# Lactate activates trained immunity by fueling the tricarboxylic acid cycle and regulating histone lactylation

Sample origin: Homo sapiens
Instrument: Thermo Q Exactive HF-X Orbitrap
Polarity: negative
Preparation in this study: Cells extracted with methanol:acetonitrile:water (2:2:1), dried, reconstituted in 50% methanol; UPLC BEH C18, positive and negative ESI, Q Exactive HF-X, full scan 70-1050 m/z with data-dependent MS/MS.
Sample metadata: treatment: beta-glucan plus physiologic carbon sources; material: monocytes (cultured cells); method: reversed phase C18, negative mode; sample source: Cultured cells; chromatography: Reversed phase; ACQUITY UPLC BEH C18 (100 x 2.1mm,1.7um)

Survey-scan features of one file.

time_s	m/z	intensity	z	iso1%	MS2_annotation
654	112.9857	6.9e5	-	-
655	89.0244	5.2e5	-	-
655	112.0517	4.6e5	-	-
657	309.2798	1.7e6	1	30
658	309.2798	2.3e6	1	21
664	826.5632	3.3e5	1	48
667	112.0517	5.1e5	-	-
668	790.5430	8.7e5	1	49	PE 40:6, C45H78NO8P [M-H]-
671	112.0517	4.2e5	-	-
673	112.9857	4.6e5	-	-
678	112.0517	4.7e5	-	-
679	878.5959	8.5e5	1	53	PC 40:6, C48H84NO8P [M+HCOO]-
679	112.9857	5.1e5	-	-
687	564.3448	3.5e5	1	35
688	112.9857	6.3e5	-	-
691	112.0517	4.4e5	-	-
691	691.5399	5.6e5	1	44
693	112.9857	6.9e5	-	-
693	89.0244	4.9e5	-	-
693	112.0517	4.4e5	-	-
695	112.9857	6.6e5	-	-
697	89.0244	5.1e5	-	-
699	89.0244	4.3e5	-	-
703	89.0244	4.8e5	-	-
706	112.0517	4.4e5	-	-
706	89.0244	4.7e5	-	-
712	89.0244	4.9e5	-	-
712	112.0517	4.3e5	-	-
715	89.0244	5.0e5	-	-
718	746.5152	5.2e5	1	48
718	112.0517	4.8e5	-	-
718	854.5963	3.8e5	1	49	PC 38:4, C46H84NO8P [M+HCOO]-
719	89.0244	4.6e5	-	-
723	89.0244	4.8e5	-	-
724	112.9857	5.5e5	-	-
726	112.9857	5.8e5	-	-
728	89.0244	4.8e5	-	-
728	112.0517	4.1e5	-	-
733	786.5115	3.7e5	-	-	PE 40:8, C45H74NO8P [M-H]-
734	112.9857	5.8e5	-	-
734	112.0517	4.8e5	-	-
738	874.5646	5.8e5	1	53
739	89.0244	4.9e5	-	-
744	89.0244	4.2e5	-	-
745	112.9857	6.9e5	-	-
745	112.0517	4.4e5	-	-
745	115.9207	2.8e5	-	-
746	89.0244	4.8e5	-	-
747	100.9336	3.5e5	-	-
748	112.9857	7.5e5	-	-
748	115.9207	3.0e5	-	-
751	112.9857	7.0e5	-	-
754	89.0244	4.4e5	-	-
757	89.0244	4.4e5	-	-
758	89.0244	4.3e5	-	-
761	112.9857	7.4e5	-	-
763	89.0244	5.2e5	-	-
766	112.9857	8.3e5	-	-	C2F3O2-
766	112.0517	4.4e5	-	-
770	89.0244	4.6e5	-	-
770	89.0244	4.1e5	-	-
772	96.9601	5.3e5	-	-
772	89.0244	4.1e5	-	-
773	112.9857	5.1e5	-	-	C2F3O2-
774	116.9286	3.4e5	-	-
777	112.0517	2.9e5	-	-
778	238.8699	3.1e5	-	-
780	240.8706	4.4e5	1	1
780	143.9157	3.9e5	1	1
780	116.9286	8.0e5	-	-
783	194.9058	8.8e5	-	-
783	89.0244	4.2e5	-	-
786	116.9286	7.3e5	-	-
786	89.0244	3.9e5	-	-
787	116.9286	7.0e5	-	-
790	273.8907	3.5e5	-	-
794	89.0244	4.4e5	-	-
800	89.0244	3.9e5	-	-
803	89.0244	4.9e5	-	-
804	172.9580	4.4e5	1	1
809	89.0244	3.8e5	-	-
813	89.0244	4.0e5	-	-
814	89.0244	4.4e5	-	-
818	172.9580	4.7e5	-	-
822	89.0244	4.5e5	-	-
826	89.0244	4.3e5	-	-
837	89.0244	4.4e5	-	-
840	89.0244	3.8e5	-	-
840	89.0244	4.8e5	-	-
845	89.0244	4.3e5	-	-
848	89.0244	4.2e5	-	-
849	89.0244	3.8e5	-	-
856	89.0244	3.8e5	-	-
860	89.0244	4.2e5	-	-
861	89.0244	3.5e5	-	-
863	89.0244	4.2e5	-	-
865	89.0244	3.8e5	-	-
873	89.0244	3.6e5	-	-
875	89.0244	3.9e5	-	-
877	89.0244	4.3e5	-	-
879	89.0244	4.1e5	-	-
882	89.0244	3.9e5	-	-
883	89.0244	4.1e5	-	-
886	89.0244	3.8e5	-	-
888	172.9580	3.6e5	-	-
891	89.0244	3.8e5	-	-
